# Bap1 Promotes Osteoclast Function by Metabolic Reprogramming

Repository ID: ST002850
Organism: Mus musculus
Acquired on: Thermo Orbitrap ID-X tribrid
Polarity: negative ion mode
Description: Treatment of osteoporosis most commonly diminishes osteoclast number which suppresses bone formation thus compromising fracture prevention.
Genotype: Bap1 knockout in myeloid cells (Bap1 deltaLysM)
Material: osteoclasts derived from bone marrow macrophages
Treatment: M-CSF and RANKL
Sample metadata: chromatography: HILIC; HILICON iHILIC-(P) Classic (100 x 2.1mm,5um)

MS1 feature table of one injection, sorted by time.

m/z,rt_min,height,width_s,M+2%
432.297,3.48,4.4e3,9,-
141.021,3.48,3.5e3,16,-
226.024,3.48,2.8e3,9,-
74.940,3.48,2.0e3,16,-
119.947,3.48,1.8e3,9,-
212.929,3.48,1.7e3,16,-
239.060,3.48,1.5e3,25,-
200.951,3.48,1.4e3,13,-
163.007,3.51,2.3e4,13,-
224.028,3.51,1.2e4,14,-
181.072,3.51,5.6e3,18,-
355.068,3.51,3.0e3,7,-
223.029,3.51,2.0e3,13,-
159.031,3.51,1.9e3,20,-
121.051,3.54,3.3e4,9,-
159.024,3.54,1.1e4,16,-
430.304,3.54,6.5e3,11,-
206.018,3.54,5.3e3,14,-
198.018,3.54,4.3e3,16,-
157.027,3.57,3.8e4,11,-
102.020,3.57,1.7e4,33,-
251.095,3.57,2.2e3,9,-
78.959,3.57,2.0e3,43,-
110.899,3.60,3.7e3,88,-
205.075,3.60,3.7e3,57,-
261.001,3.60,3.4e3,14,-
210.055,3.60,1.6e3,36,-
178.072,3.63,2.9e4,10,-
428.295,3.63,1.1e4,9,-
102.056,3.63,8.1e3,17,-
221.155,3.63,5.7e3,93,-
141.030,3.63,2.9e3,30,-
229.145,3.63,1.9e3,20,-
454.317,3.66,2.1e4,10,-
387.078,3.66,5.8e3,32,-
176.093,3.66,3.7e3,12,-
169.062,3.66,1.8e3,33,-
159.077,3.66,1.8e3,7,-
166.027,3.66,1.8e3,21,-
123.902,3.69,1.6e4,97,-
